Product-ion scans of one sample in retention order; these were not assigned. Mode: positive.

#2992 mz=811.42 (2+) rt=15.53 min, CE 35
#m/z;I(rel)
308.28;231
665.78;247
666.45;1565
680.24;4651
680.91;1127
681.59;270
722.80;1210
723.62;434
727.74;292
728.59;298
736.81;10000
737.51;1987
788.50;1987
789.36;331
793.61;800
994.39;267
1065.55;391
1066.45;712
1067.59;345
1137.45;237
1164.67;932
1165.56;1793
1166.64;595
1221.73;348
1222.59;818
1223.64;253

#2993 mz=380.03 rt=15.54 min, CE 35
#m/z;I(rel)
311.92;10000

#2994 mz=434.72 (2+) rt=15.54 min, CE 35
#m/z;I(rel)
213.18;562
226.23;695
298.04;332
308.07;370
313.31;717
326.12;6074
328.81;1403
331.24;9497
332.13;215
382.19;496
425.89;458
538.15;8003
539.19;363
543.26;10000
544.38;933
656.31;1040
763.38;324

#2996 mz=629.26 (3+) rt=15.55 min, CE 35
#m/z;I(rel)
481.18;238
545.39;502
558.53;294
576.43;252
590.22;1105
593.62;1042
599.51;5464
600.37;967
601.52;295
603.03;381
607.58;213
617.62;413
618.50;263
668.58;265
670.96;217
699.68;456
703.27;1472
731.78;450
760.47;442
784.30;291
788.77;1167
795.84;437
797.75;285
817.28;10000
817.91;345
830.26;224
898.76;5205

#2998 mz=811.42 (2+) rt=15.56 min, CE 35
#m/z;I(rel)
308.23;367
439.21;250
456.18;341
666.17;1069
666.95;833
680.21;5884
680.96;2278
723.00;2139
727.86;325
728.84;423
736.78;10000
737.48;3711
779.98;264
788.48;2214
793.64;781
801.84;494
994.47;398
995.43;409
1065.46;533
1066.46;755
1164.68;1104
1165.59;2100
1166.54;564
1221.51;356
1222.49;994
1223.61;286

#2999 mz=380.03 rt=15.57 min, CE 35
#m/z;I(rel)
311.90;10000

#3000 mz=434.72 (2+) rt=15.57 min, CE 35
#m/z;I(rel)
213.10;388
226.26;635
298.27;503
308.10;742
313.25;560
326.12;6255
328.76;1020
331.27;8813
382.30;524
416.11;408
417.08;312
538.13;5996
539.03;251
543.20;10000
544.12;881
656.37;517
763.23;298

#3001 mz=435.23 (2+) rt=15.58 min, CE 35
#m/z;I(rel)
129.24;219
213.25;539
226.21;624
298.13;363
308.21;454
309.02;306
313.27;641
326.18;5757
327.14;734
328.81;1904
331.17;10000
332.21;1113
377.48;303
382.48;414
416.72;476
417.39;464
425.67;574
538.18;7959
539.33;1830
543.17;8926
544.30;2477
656.36;437
763.14;206

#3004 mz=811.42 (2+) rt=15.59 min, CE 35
#m/z;I(rel)
308.23;278
309.29;231
456.40;226
666.22;1403
667.10;310
680.37;6758
681.32;445
722.82;1530
723.51;390
727.71;261
728.45;444
736.78;10000
737.46;2764
780.10;202
788.50;2426
793.55;1002
794.50;406
802.01;349
994.37;425
995.47;392
1065.48;412
1066.45;760
1067.54;242
1164.56;797
1165.54;2074
1166.61;493
1221.49;358
1222.49;1066
1223.57;299

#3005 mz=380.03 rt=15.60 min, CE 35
#m/z;I(rel)
311.89;10000

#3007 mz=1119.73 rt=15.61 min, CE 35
#m/z;I(rel)
597.35;10000
644.30;1885
669.26;7920
1053.25;1749

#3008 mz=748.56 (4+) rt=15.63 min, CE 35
#m/z;I(rel)
655.78;235
664.11;426
664.74;276
685.32;1780
703.29;459
708.76;819
709.78;240
712.39;434
714.55;351
718.56;1247
719.33;703
721.57;590
726.06;3096
730.36;344
736.19;690
783.15;415
817.55;360
837.49;1500
856.66;595
869.08;207
875.51;797
882.18;204
884.69;214
894.44;656
898.72;334
901.43;232
913.45;10000
914.10;253
967.82;1481
987.07;793
995.91;1130
1009.45;227

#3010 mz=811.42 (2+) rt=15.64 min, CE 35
#m/z;I(rel)
308.11;208
456.10;248
538.33;210
666.20;1705
666.95;329
680.33;6714
681.44;312
722.92;1797
727.66;337
728.34;227
736.70;10000
737.46;3140
788.35;1818
789.00;737
793.17;464
793.86;603
801.83;264
994.46;265
995.47;414
1065.54;471
1066.44;576
1067.42;233
1164.67;999
1165.52;1594
1166.57;550
1221.65;409
1222.59;852
1223.56;228
1359.70;207

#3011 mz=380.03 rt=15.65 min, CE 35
#m/z;I(rel)
311.86;10000

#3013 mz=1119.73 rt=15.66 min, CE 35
#m/z;I(rel)
481.94;7314
609.52;10000
804.71;6045
969.79;3274
1069.49;5767

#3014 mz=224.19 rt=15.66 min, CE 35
#m/z;I(rel)
93.23;334
95.07;432
110.39;321
120.28;297
121.37;215
151.58;289
154.31;288
164.14;400
165.46;754
175.20;299
178.23;4368
179.34;209
183.08;2991
186.17;283
193.12;230
196.22;949
197.13;322
198.21;328
201.14;948
204.09;222
205.91;3699
207.21;10000
215.18;364
215.79;289

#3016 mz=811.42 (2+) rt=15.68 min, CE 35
#m/z;I(rel)
308.29;249
666.34;1761
671.47;231
680.24;5791
680.99;1710
722.96;1741
728.09;1022
736.74;10000
737.48;3347
788.51;2546
789.48;264
793.67;1234
794.54;247
801.87;332
994.61;424
995.45;338
1065.49;471
1066.44;588
1164.48;973
1165.47;1749
1166.50;533
1221.71;534
1222.52;1030
1223.47;233
1359.61;250

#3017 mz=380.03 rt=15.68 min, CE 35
#m/z;I(rel)
311.94;10000

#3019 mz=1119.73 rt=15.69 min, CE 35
#m/z;I(rel)
363.05;2177
456.27;2539
614.90;2102
645.22;8174
757.36;10000
1033.98;3865
1101.70;2400

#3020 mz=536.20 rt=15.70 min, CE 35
#m/z;I(rel)
177.13;3640
195.16;10000
224.98;632
244.14;382
258.19;936
276.07;1154
280.89;765
288.22;852
324.73;665
338.92;1066
348.10;1727
356.44;3345
359.90;1318
362.36;815
373.14;396
377.33;645
386.87;380
388.89;661
401.29;511
407.29;475
424.08;764
429.01;5840
431.74;869
446.11;553
447.05;2908
449.90;854
451.85;797
456.35;1024
466.28;482
468.40;894
492.29;546
502.90;861
506.67;809
508.48;766
518.14;2537
527.16;440

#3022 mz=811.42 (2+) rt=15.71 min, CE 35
#m/z;I(rel)
308.17;418
456.24;260
666.18;1488
666.91;326
671.48;201
680.21;5337
681.08;1526
722.88;1758
727.99;767
736.42;2798
737.02;10000
737.93;466
764.55;201
788.43;2126
793.53;1028
794.47;263
994.44;284
995.40;252
1065.62;302
1066.51;740
1067.42;246
1164.52;1086
1165.54;2261
1166.57;636
1221.59;332
1222.59;867
1223.54;392

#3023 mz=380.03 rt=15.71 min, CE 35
#m/z;I(rel)
311.95;10000

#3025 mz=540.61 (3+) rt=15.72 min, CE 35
#m/z;I(rel)
379.17;300
465.37;822
476.06;295
481.96;226
491.36;1572
509.65;598
525.71;526
614.29;244
630.56;497
680.07;643
736.51;10000
737.45;849
794.46;321

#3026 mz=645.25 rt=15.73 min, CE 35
#m/z;I(rel)
261.45;262
267.17;2822
285.28;2517
287.49;262
303.12;7964
320.82;339
367.45;424
416.16;205
417.29;1233
419.34;302
433.24;406
435.95;338
447.16;205
455.15;278
464.88;10000
469.12;262
483.19;1455
506.14;393
511.03;279
512.74;601
524.10;293
529.93;294
561.32;220
571.26;369
588.27;311
589.99;405
592.70;495
609.38;238
620.06;1123
623.74;764
627.02;5522
632.22;537
633.38;1530
635.99;630

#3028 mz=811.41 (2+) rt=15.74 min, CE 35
#m/z;I(rel)
308.13;211
439.03;221
665.84;388
666.45;1664
680.17;4692
680.83;1787
681.54;352
722.69;1385
723.38;360
728.01;758
736.76;10000
737.36;2380
738.09;374
780.30;227
788.24;1776
789.02;963
793.64;795
794.50;290
802.04;365
995.40;423
1065.58;487
1066.47;727
1164.54;870
1165.52;1873
1166.52;690
1221.59;225
1222.43;1002
1223.69;328

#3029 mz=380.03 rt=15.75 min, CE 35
#m/z;I(rel)
311.93;10000

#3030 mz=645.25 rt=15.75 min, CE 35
#m/z;I(rel)
243.99;309
267.12;1848
285.09;3909
287.30;311
303.12;10000
464.48;997
465.11;6626
483.25;2615
531.83;288
544.03;269
545.33;283
574.28;338
591.56;272
609.02;529
621.67;263
626.92;5737
629.20;947

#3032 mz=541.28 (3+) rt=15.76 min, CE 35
#m/z;I(rel)
379.15;349
465.40;1168
491.24;1456
497.67;282
509.69;1388
525.58;589
582.64;325
614.41;443
630.46;488
680.00;602
736.53;10000
737.39;801
794.38;257

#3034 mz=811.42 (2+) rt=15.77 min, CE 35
#m/z;I(rel)
308.19;328
666.33;1681
680.25;5830
681.09;1215
722.95;2148
727.75;206
728.38;232
736.72;10000
737.42;4426
788.49;2238
793.20;439
793.83;836
994.78;324
995.56;391
1065.48;337
1066.48;934
1067.64;256
1164.56;980
1165.54;2024
1166.58;403
1221.41;302
1222.53;739
1223.48;360

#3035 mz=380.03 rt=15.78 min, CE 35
#m/z;I(rel)
311.91;10000

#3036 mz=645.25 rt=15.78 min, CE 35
#m/z;I(rel)
239.04;343
241.20;255
261.36;261
267.25;1615
285.18;2703
303.08;10000
417.14;399
420.99;458
436.03;369
464.90;7979
482.27;257
483.14;520
516.56;287
530.19;336
583.10;299
613.12;376
626.33;522
627.03;7446
628.06;391
630.20;330

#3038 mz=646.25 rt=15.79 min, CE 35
#m/z;I(rel)
241.24;312
267.24;477
268.14;1737
285.30;1283
286.24;2007
288.30;203
302.50;340
303.21;3059
304.30;3711
324.05;290
377.69;757
380.05;246
414.40;402
436.33;704
448.48;208
455.38;227
464.80;2214
466.10;6279
468.03;406
483.19;991
484.22;10000
500.14;284
514.34;263
516.87;286
539.19;233
555.29;295
564.55;1078
584.06;300
597.47;362
601.24;246
605.73;543
616.29;232
628.07;6411
628.98;503

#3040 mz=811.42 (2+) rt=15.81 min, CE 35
#m/z;I(rel)
308.18;317
456.27;231
626.32;214
657.53;222
665.84;639
666.54;1401
671.96;334
680.21;5728
680.92;1637
722.72;1237
723.39;447
728.02;646
736.76;10000
737.44;2957
780.10;216
788.53;2197
793.74;1617
802.26;310
994.32;287
995.39;507
1065.29;356
1066.54;800
1164.50;991
1165.50;1838
1166.53;658
1221.47;263
1222.51;986
1223.57;477

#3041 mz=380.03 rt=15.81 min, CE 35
#m/z;I(rel)
311.91;10000

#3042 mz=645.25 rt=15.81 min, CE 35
#m/z;I(rel)
239.32;314
267.26;2249
285.23;3555
303.14;10000
321.10;454
377.60;231
395.58;221
417.04;234
435.91;249
447.14;464
465.01;8096
471.17;243
482.16;244
483.10;516
544.48;246
586.27;225
591.47;460
605.16;1143
611.49;249
624.29;405
626.32;1478
627.01;6543
627.69;233
631.17;311
631.81;461

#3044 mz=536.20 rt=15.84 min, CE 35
#m/z;I(rel)
163.14;228
177.21;3984
195.22;4902
199.35;216
265.80;286
270.18;261
282.16;460
288.25;9121
310.33;213
320.98;731
324.67;217
325.34;355
338.96;1851
350.14;261
355.61;897
356.59;1544
373.83;359
386.09;247
394.69;307
450.23;5029
454.75;451
459.63;248
467.67;260
474.53;232
475.69;460
479.24;310
492.19;10000
495.80;295
499.59;445
500.48;581
513.95;791
515.99;216
518.10;2874
519.26;394
526.30;303
527.21;307

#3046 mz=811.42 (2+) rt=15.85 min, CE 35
#m/z;I(rel)
308.18;275
666.21;1265
666.83;590
680.23;5620
680.97;1407
722.75;1781
723.41;329
728.51;458
736.74;10000
737.47;3115
788.45;2404
793.75;1231
802.00;401
994.32;274
995.36;384
1065.37;351
1066.41;859
1164.44;1013
1165.47;1963
1166.49;476
1221.56;384
1222.46;813
1223.44;300

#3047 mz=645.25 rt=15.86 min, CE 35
#m/z;I(rel)
267.25;1477
285.16;3162
303.17;10000
320.66;302
321.33;323
433.29;201
451.38;203
465.02;7393
482.66;327
483.29;483
548.04;233
606.28;404
625.34;273
626.52;1993
627.14;4160
632.70;391

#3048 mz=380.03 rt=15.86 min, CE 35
#m/z;I(rel)
311.90;10000

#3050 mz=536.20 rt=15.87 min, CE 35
#m/z;I(rel)
177.04;2859
195.11;3132
259.18;239
281.29;290
288.17;7339
324.90;238
339.07;1676
356.27;922
384.40;320
385.62;307
389.23;297
404.19;258
450.09;4060
471.11;704
473.96;291
482.58;305
483.38;230
486.07;322
492.22;10000
503.22;482
517.42;604
518.22;1930
519.57;320
523.97;357
526.87;253

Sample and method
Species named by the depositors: Spinacia oleracea
MS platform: LTQ-FT (Thermo Fisher Scientific)
Sample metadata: tissue: leaf; cultivar: Kurohaminstarland; organism: Spinacia oleracea
Dataset: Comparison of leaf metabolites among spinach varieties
